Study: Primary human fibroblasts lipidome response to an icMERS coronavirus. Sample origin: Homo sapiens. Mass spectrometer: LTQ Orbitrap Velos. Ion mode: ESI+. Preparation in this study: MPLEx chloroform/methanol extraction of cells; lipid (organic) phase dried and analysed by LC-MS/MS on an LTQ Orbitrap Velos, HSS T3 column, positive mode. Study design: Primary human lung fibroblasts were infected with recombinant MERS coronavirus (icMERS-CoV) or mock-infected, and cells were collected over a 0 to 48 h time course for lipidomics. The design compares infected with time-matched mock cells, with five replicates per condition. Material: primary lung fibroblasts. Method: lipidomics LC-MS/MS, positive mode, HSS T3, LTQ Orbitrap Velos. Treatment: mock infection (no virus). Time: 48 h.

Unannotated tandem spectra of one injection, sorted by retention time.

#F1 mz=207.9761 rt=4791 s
206.976 31
207.148 16
207.165 7
207.183 47
207.198 35
207.976 243
208.074 6
208.097 23
208.121 8
208.136 25
208.170 465
208.206 999
208.246 8
208.255 6

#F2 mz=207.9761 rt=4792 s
125.002 224
147.987 573
151.177 413
162.124 95
166.150 811
167.032 721
189.123 61
190.243 670
191.067 999
193.070 184

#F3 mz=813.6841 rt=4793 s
183.970 999
184.863 23
728.653 29
752.003 20
753.676 41
754.586 77
755.702 52
795.743 227
796.846 22

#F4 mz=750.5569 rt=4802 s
184.066 559
185.093 145
186.115 224
283.317 81
359.368 124
361.395 153
364.344 774
387.410 245
390.455 679
420.432 56
477.676 61
479.705 190
495.349 54
507.547 107
535.739 65
550.502 73
562.020 62
567.747 52
609.756 108
626.815 999
636.242 53
651.727 59
663.479 67
665.673 71
666.401 78
686.471 67
690.572 201
691.609 284
692.657 89
706.913 114
707.729 163
711.071 182
715.881 158
719.509 148
732.781 572
733.626 339

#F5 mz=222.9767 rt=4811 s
70.966 37
95.108 79
121.056 37
122.059 22
123.153 81
124.108 64
126.034 76
136.095 35
139.154 137
145.034 100
149.132 101
153.119 131
161.086 94
163.045 284
165.090 375
175.086 43
177.146 301
179.095 111
180.193 195
181.111 266
182.009 661
187.115 75
195.201 299
199.850 51
204.222 240
205.104 999
206.073 163
206.999 224
209.025 60

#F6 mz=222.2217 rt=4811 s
138.021 6
161.928 15
161.981 5
162.058 10
162.925 60
164.958 55
180.069 22
204.138 15
205.974 8
222.221 999

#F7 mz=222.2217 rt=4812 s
110.138 107
124.138 118
136.041 59
137.173 33
148.173 130
151.049 37
161.180 219
162.021 545
162.999 933
164.129 137
166.075 163
172.128 52
176.223 139
177.113 31
178.133 87
180.095 354
181.110 224
181.968 253
187.098 338
193.159 113
194.086 87
199.895 44
204.147 999
205.088 251
207.103 272
208.965 105

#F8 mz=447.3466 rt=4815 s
85.028 196
99.110 155
141.054 750
148.998 62
289.126 999
307.192 309
429.417 31
431.138 25

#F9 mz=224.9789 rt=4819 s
125.157 26
140.174 22
151.113 30
164.114 21
165.098 152
168.214 25
178.949 999
181.080 26
183.961 139
189.118 25
197.129 62
207.111 413
208.144 82

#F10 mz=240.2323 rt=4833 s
86.080 419
86.989 23
137.038 63
137.940 40
139.049 87
140.146 43
141.112 58
150.108 71
152.120 39
154.063 47
155.166 189
156.004 38
164.074 26
168.201 89
169.140 94
170.211 30
177.141 51
178.978 91
180.062 613
180.982 999
181.948 774
194.209 161
195.112 65
196.038 43
197.166 24
198.097 40
198.915 60
200.100 27
204.205 82
205.201 108
207.174 95
208.201 113
212.094 132
222.219 388
223.146 214
238.206 56

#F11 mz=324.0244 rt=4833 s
222.977 195
264.003 435
264.987 999

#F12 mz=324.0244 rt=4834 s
147.101 28
162.183 45
173.141 24
179.092 132
180.006 57
193.184 24
209.183 49
231.220 24
236.254 37
239.165 45
246.197 25
250.235 22
262.147 21
264.043 999
265.057 747
266.109 207
267.205 59
268.243 27
279.234 61
280.198 42
282.147 46
305.283 231
306.353 504
307.358 103

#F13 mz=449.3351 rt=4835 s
86.110 172
98.994 187
141.153 639
142.122 554
149.121 110
179.045 70
191.118 59
275.249 51
279.190 66
289.158 443
290.223 679
291.178 980
306.014 65
307.266 148
308.225 291
309.242 307
345.276 52
350.368 57
361.296 112
363.364 53
377.277 63
383.663 53
389.216 409
390.222 190
391.248 773
404.444 90
405.371 48
406.478 105
407.423 212
408.328 82
413.406 207
417.091 46
419.431 58
420.381 52
431.476 999
440.427 107

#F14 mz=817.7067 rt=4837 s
183.974 999
184.959 258
186.034 61
758.736 25
799.767 322
800.785 49

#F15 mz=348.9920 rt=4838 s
86.066 38
95.106 61
135.181 34
139.151 32
149.127 36
162.147 55
176.170 77
177.171 106
179.049 158
189.211 82
191.243 113
197.089 31
203.191 45
215.071 63
233.169 93
247.286 243
250.250 58
264.265 76
265.204 79
275.179 64
276.200 40
277.269 28
279.245 48
289.231 480
290.325 298
291.149 518
292.329 92
303.206 114
307.246 152
307.962 99
322.400 84
324.210 40
331.353 999
332.218 202
339.919 126
343.198 28

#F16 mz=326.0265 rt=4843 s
151.096 27
182.005 29
183.133 21
226.270 26
265.106 43
265.991 999
266.966 353
267.964 32
269.108 27
280.340 23
282.287 28
284.077 24
290.266 23
298.191 22
308.233 140
309.143 58

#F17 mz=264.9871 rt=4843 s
207.003 28
221.993 81
222.977 999
223.978 642
224.979 264
247.972 28
264.987 693

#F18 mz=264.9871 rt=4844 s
83.029 31
95.111 97
97.040 30
100.124 31
107.146 34
123.078 58
127.157 47
132.030 584
133.094 593
135.174 86
147.189 69
153.004 38
163.209 38
165.142 35
168.140 52
171.993 34
176.060 36
177.159 68
181.007 227
187.122 34
204.136 44
205.053 85
207.174 125
208.142 83
209.187 138
219.232 151
219.986 97
221.217 60
222.179 114
223.131 132
229.202 176
234.176 67
237.197 31
246.008 119
247.209 999
248.094 67

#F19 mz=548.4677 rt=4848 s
222.963 64
263.092 54
297.025 56
305.185 182
306.122 85
310.344 91
318.184 67
337.189 74
362.179 70
391.412 80
408.242 58
417.246 78
418.330 62
445.530 56
462.442 63
464.323 54
471.333 233
474.534 239
475.476 999
486.780 127
488.352 268
489.416 211
490.392 155
491.101 95
503.494 90
505.450 80
506.210 97
512.425 76
513.373 162
519.196 62
525.373 62
530.557 905
531.393 791
532.291 139
539.051 67
540.155 388

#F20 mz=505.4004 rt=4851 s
138.088 59
151.177 62
193.220 47
209.040 47
221.168 61
299.314 79
322.400 86
337.323 46
340.253 58
357.329 57
376.371 47
389.187 56
391.438 52
403.398 76
404.339 86
420.257 152
421.298 114
424.281 45
431.459 178
444.469 115
445.376 274
446.391 157
447.419 611
461.385 46
463.301 145
464.405 50
467.392 50
469.506 308
471.477 61
473.463 58
475.303 52
486.750 278
487.536 999
488.426 305
497.016 208
497.674 68

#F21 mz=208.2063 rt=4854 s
166.086 5
208.206 999

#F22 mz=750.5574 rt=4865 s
184.075 472
185.141 112
186.029 51
243.194 88
361.390 113
364.372 475
365.423 63
373.309 66
387.380 216
390.475 480
392.392 105
394.219 64
425.418 82
479.344 84
512.484 79
543.492 63
544.584 50
550.616 72
593.617 65
609.808 77
626.739 999
627.805 119
662.409 60
665.328 73
687.954 73
689.762 104
690.809 164
691.599 117
692.477 119
693.234 85
707.712 45
708.806 116
732.263 190
732.870 327
733.580 342
734.214 47

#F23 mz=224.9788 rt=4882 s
95.120 84
97.038 22
99.093 22
124.138 27
137.058 38
151.103 56
154.179 30
155.170 22
163.149 23
164.094 39
165.083 199
167.142 59
168.172 100
179.102 999
181.144 45
182.204 96
183.120 126
184.041 256
189.122 75
197.211 52
202.110 64
207.171 746
208.120 29

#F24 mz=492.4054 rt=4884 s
139.947 29
225.095 31
250.283 38
270.253 178
274.300 37
275.224 43
318.181 26
321.331 29
323.929 30
325.313 58
326.223 23
362.263 29
371.935 20
376.452 36
380.232 20
383.286 31
386.362 20
390.345 64
391.312 54
392.210 22
407.321 132
432.384 105
433.287 130
434.376 103
435.195 76
436.333 32
440.178 47
442.678 23
447.442 999
455.139 50
474.479 513
475.406 253
477.139 42
483.692 44
484.545 76

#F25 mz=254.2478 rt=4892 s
86.040 236
100.068 947
123.121 40
128.080 128
139.046 39
140.125 85
142.162 27
151.200 49
152.175 82
153.189 24
154.189 38
157.174 109
163.047 94
164.163 290
168.199 400
169.190 426
170.072 112
176.032 59
180.167 124
181.099 139
184.209 122
195.159 300
196.165 251
197.078 113
198.235 29
208.203 448
209.218 43
211.005 95
212.048 463
213.183 45
218.077 72
220.263 92
222.154 146
226.091 404
236.178 999
237.204 529

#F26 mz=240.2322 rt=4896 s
69.001 45
86.093 509
100.115 421
114.021 33
123.089 101
123.962 66
138.094 40
139.980 48
150.106 93
151.080 32
152.076 104
155.203 131
164.186 42
165.119 21
168.185 25
169.156 82
178.982 106
180.031 668
181.016 999
181.955 738
183.008 78
194.128 249
194.933 78
196.018 91
196.869 37
198.065 112
198.914 23
200.117 38
204.217 59
207.199 80
208.081 37
212.123 149
222.171 603
223.224 208

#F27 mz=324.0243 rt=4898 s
94.998 24
99.091 25
120.946 31
139.113 38
169.181 46
178.139 21
179.058 154
179.989 129
181.063 21
207.116 54
223.167 34
227.128 44
228.191 39
235.177 34
239.142 38
242.181 23
264.069 999
265.122 971
266.142 170
267.329 78
268.193 56
278.285 49
280.209 25
282.315 30
295.760 22
305.258 259
306.224 427
307.082 140

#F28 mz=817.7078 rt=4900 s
183.987 999
185.037 183
185.993 91
617.766 20
758.828 25
759.555 24
773.472 24
799.826 306
800.727 67

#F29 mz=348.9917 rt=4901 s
84.028 49
146.971 29
177.177 98
179.005 146
183.208 48
191.023 39
195.103 154
205.053 55
217.187 55
217.937 38
223.055 48
225.154 56
227.122 44
231.192 56
233.242 42
243.216 49
247.087 61
250.251 29
251.029 102
260.223 29
261.177 107
265.056 49
269.169 42
288.239 90
289.219 146
291.352 281
303.242 72
305.190 80
306.050 34
307.085 108
313.144 182
327.862 46
330.329 68
331.386 999
332.294 158
346.311 32

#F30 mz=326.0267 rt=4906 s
137.014 23
193.144 42
252.035 26
253.166 26
255.187 23
265.950 999
266.975 415
268.198 39
282.323 29
283.171 23
289.323 29
290.284 30
298.010 45
307.280 101
308.274 173
309.338 68

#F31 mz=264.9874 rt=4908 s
207.003 27
221.993 77
222.977 999
223.978 648
224.979 245
247.972 28
264.987 692

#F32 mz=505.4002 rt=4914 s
118.153 44
121.012 36
182.169 28
186.964 38
223.132 39
224.184 38
285.179 38
320.312 42
325.200 40
341.398 66
355.312 48
361.247 31
361.858 44
393.362 57
399.115 53
403.474 65
407.392 66
411.343 74
418.225 40
420.075 117
444.499 130
445.407 235
447.296 170
448.293 28
455.692 32
459.553 55
463.384 76
466.460 52
469.547 61
473.468 29
477.530 58
486.582 32
487.491 999
488.382 368
490.430 40
503.693 39

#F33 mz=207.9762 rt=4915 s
206.975 37
207.110 5
207.148 17
207.165 7
207.183 45
207.198 35
207.976 265
208.019 5
208.056 5
208.097 26
208.135 26
208.170 466
208.206 999
208.237 7
208.246 7
208.256 8

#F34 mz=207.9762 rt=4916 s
121.888 186
124.142 170
135.131 205
147.057 408
149.004 208
151.157 424
152.116 414
161.075 309
163.107 541
164.130 425
165.126 51
166.016 819
166.929 595
180.160 107
189.106 166
190.123 999
191.109 284

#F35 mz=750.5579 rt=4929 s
184.072 759
185.040 95
212.261 54
364.369 575
385.459 58
386.175 69
387.261 80
390.326 748
392.321 80
413.155 73
467.389 53
511.421 93
521.678 73
542.481 69
591.604 53
608.488 61
609.826 100
626.683 999
627.821 55
645.961 85
651.374 63
653.221 68
665.162 199
669.422 68
680.385 59
689.885 98
690.666 213
691.847 124
692.780 126
706.047 98
714.320 52
715.099 76
719.106 118
732.770 670
733.652 54
743.059 99

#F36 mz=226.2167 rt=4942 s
58.033 21
72.077 383
95.013 21
100.115 276
112.019 20
123.081 103
127.140 23
128.011 23
136.119 55
140.157 157
141.116 286
148.104 20
150.108 55
155.171 93
163.028 21
164.089 47
166.065 999
167.100 159
168.150 81
180.131 271
181.040 133
184.084 106
185.022 178
191.166 101
192.234 49
193.241 82
197.116 34
198.002 80
203.053 25
208.081 695
209.154 321
210.195 24

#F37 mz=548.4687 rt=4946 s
163.085 45
179.956 48
263.151 48
265.926 59
267.182 51
268.941 51
305.154 82
306.218 134
319.315 48
346.366 52
357.196 53
361.232 70
375.142 76
418.433 171
433.273 133
436.413 55
443.206 48
448.410 52
461.406 52
462.701 90
466.278 65
471.268 88
472.468 52
475.281 999
485.516 68
488.317 132
489.322 375
490.529 188
496.941 49
503.168 177
512.847 130
530.408 548
531.497 582
532.490 145
539.350 121
540.216 366

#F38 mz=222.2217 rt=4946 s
138.022 11
161.929 10
162.058 11
162.925 58
164.106 6
164.958 61
180.068 18
204.138 13
204.174 5
205.973 12
222.222 999

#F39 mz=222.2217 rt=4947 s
125.004 23
138.156 33
141.885 58
152.055 26
162.022 385
162.915 120
164.100 86
166.187 40
178.017 144
180.137 522
181.084 97
181.960 67
183.968 206
187.040 107
193.119 24
194.154 249
204.168 999
205.165 588
207.054 67
209.022 121

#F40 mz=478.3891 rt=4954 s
123.079 64
139.027 117
151.120 73
170.134 68
184.081 107
256.278 73
267.219 64
289.188 94
295.036 89
296.171 95
314.001 119
347.243 66
351.248 83
355.227 77
360.265 104
361.790 60
370.216 71
371.330 118
376.253 72
391.432 142
392.413 81
393.930 186
415.049 115
416.449 107
418.299 252
419.331 435
420.325 440
421.275 262
433.327 106
434.184 70
437.848 114
439.396 93
443.992 100
456.231 72
460.530 944
461.434 999
